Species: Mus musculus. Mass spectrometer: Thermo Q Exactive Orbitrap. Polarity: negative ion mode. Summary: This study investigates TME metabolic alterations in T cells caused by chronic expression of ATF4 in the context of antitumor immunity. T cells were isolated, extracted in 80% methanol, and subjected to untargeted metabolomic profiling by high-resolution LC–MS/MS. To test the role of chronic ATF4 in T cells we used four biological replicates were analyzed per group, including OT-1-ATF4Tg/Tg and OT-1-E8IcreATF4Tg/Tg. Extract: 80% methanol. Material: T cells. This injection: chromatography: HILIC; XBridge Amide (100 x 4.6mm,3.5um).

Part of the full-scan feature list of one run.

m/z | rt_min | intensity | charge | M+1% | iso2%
138.028 | 5.91 | 2.6e4 | - | - | -
192.050 | 5.91 | 2.6e4 | - | - | -
215.032 | 5.91 | 2.3e4 | - | - | -
181.051 | 5.93 | 1.4e5 | - | - | -
123.020 | 5.93 | 3.3e4 | - | - | -
164.078 | 5.93 | 2.8e4 | - | - | -
82.030 | 5.93 | 2.7e4 | - | - | -
141.022 | 5.93 | 2.6e4 | - | - | -
184.061 | 5.93 | 2.2e4 | - | - | -
255.196 | 5.93 | 2.1e4 | - | - | -
208.083 | 5.96 | 9.4e4 | - | - | -
129.019 | 5.96 | 7.2e4 | - | - | -
102.056 | 5.96 | 5.9e4 | - | - | -
119.030 | 5.96 | 3.2e4 | - | - | -
125.044 | 5.96 | 2.3e4 | - | - | -
116.057 | 5.96 | 2.1e4 | - | - | -
357.062 | 5.99 | 5.5e4 | - | - | -
141.011 | 5.99 | 3.1e4 | - | - | -
162.077 | 6.02 | 3.5e5 | - | - | -
180.088 | 6.02 | 1.7e5 | - | - | -
129.051 | 6.02 | 3.9e4 | - | - | -
156.984 | 6.02 | 3.2e4 | - | - | -
134.865 | 6.02 | 2.8e4 | - | - | -
232.975 | 6.02 | 2.8e4 | - | - | -
172.958 | 6.02 | 2.7e4 | - | - | -
187.051 | 6.02 | 2.1e4 | - | - | -
130.082 | 6.05 | 2.5e5 | - | - | -
71.014 | 6.05 | 1.6e5 | - | - | -
130.127 | 6.05 | 1.1e5 | - | - | -
116.105 | 6.05 | 3.6e4 | - | - | -
144.041 | 6.05 | 3.5e4 | - | - | -
134.061 | 6.05 | 2.7e4 | - | - | -
130.244 | 6.08 | 1.0e5 | - | - | -
129.933 | 6.08 | 9.8e4 | - | - | -
88.937 | 6.08 | 8.4e4 | - | - | -
115.942 | 6.08 | 3.2e4 | - | - | -
117.075 | 6.11 | 4.9e5 | - | - | -
217.003 | 6.11 | 2.8e5 | 1 | 7 | -
201.025 | 6.11 | 2.3e5 | 1 | 11 | 17
166.018 | 6.11 | 2.2e5 | - | - | -
99.009 | 6.11 | 8.4e4 | - | - | -
146.028 | 6.11 | 4.1e4 | - | - | -
129.061 | 6.11 | 3.9e4 | - | - | -
119.039 | 6.11 | 3.3e4 | - | - | -
164.079 | 6.11 | 2.8e4 | - | - | -
196.028 | 6.11 | 2.7e4 | - | - | -
136.892 | 6.14 | 1.8e5 | - | - | -
214.028 | 6.14 | 1.6e5 | - | - | -
135.895 | 6.14 | 6.5e4 | - | - | -
170.833 | 6.14 | 5.3e4 | - | - | -
167.035 | 6.14 | 4.8e4 | - | - | -
216.025 | 6.14 | 4.5e4 | - | - | -
168.836 | 6.14 | 4.0e4 | - | - | -
172.830 | 6.14 | 3.7e4 | - | - | -
132.900 | 6.14 | 3.2e4 | - | - | -
194.906 | 6.14 | 3.2e4 | - | - | -
229.144 | 6.14 | 2.1e4 | - | - | -
130.243 | 6.16 | 1.7e5 | - | - | -
192.033 | 6.16 | 1.3e5 | - | - | -
173.004 | 6.16 | 1.0e5 | - | - | -
130.048 | 6.16 | 9.7e4 | - | - | -
175.001 | 6.16 | 4.4e4 | - | - | -
155.866 | 6.16 | 4.0e4 | - | - | -
168.858 | 6.16 | 3.6e4 | - | - | -
226.996 | 6.16 | 3.4e4 | - | - | -
89.035 | 6.16 | 3.0e4 | - | - | -
242.790 | 6.16 | 2.8e4 | - | - | -
188.093 | 6.16 | 2.8e4 | - | - | -
137.044 | 6.16 | 2.6e4 | - | - | -
110.899 | 6.19 | 3.6e5 | - | - | -
132.946 | 6.19 | 1.8e5 | - | - | -
184.832 | 6.19 | 5.1e4 | - | - | -
182.834 | 6.19 | 5.0e4 | - | - | -
132.868 | 6.19 | 4.2e4 | - | - | -
155.911 | 6.19 | 3.8e4 | - | - | -
166.861 | 6.19 | 3.2e4 | - | - | -
252.941 | 6.19 | 3.1e4 | - | - | -
222.968 | 6.19 | 2.7e4 | - | - | -
135.051 | 6.19 | 2.5e4 | - | - | -
78.986 | 6.19 | 2.1e4 | - | - | -
116.972 | 6.22 | 1.5e5 | - | - | -
208.934 | 6.22 | 1.1e5 | - | - | -
210.931 | 6.22 | 5.8e4 | - | - | -
121.039 | 6.22 | 3.9e4 | - | - | -
192.959 | 6.22 | 3.7e4 | - | - | -
119.039 | 6.22 | 3.4e4 | - | - | -
128.892 | 6.25 | 2.2e5 | 1 | 11 | 89
116.068 | 6.25 | 5.9e4 | - | - | -
152.002 | 6.25 | 3.9e4 | - | - | -
118.969 | 6.25 | 3.5e4 | - | - | -
121.026 | 6.25 | 3.2e4 | - | - | -
195.087 | 6.25 | 2.7e4 | - | - | -
330.919 | 6.25 | 2.6e4 | - | - | -
116.086 | 6.25 | 2.1e4 | - | - | -
61.020 | 6.25 | 2.1e4 | - | - | -
257.819 | 6.28 | 4.5e5 | - | - | -
255.822 | 6.28 | 4.5e5 | - | - | -
201.802 | 6.28 | 4.0e5 | - | - | -
164.836 | 6.28 | 3.7e5 | - | - | -
193.815 | 6.28 | 1.9e5 | - | - | -
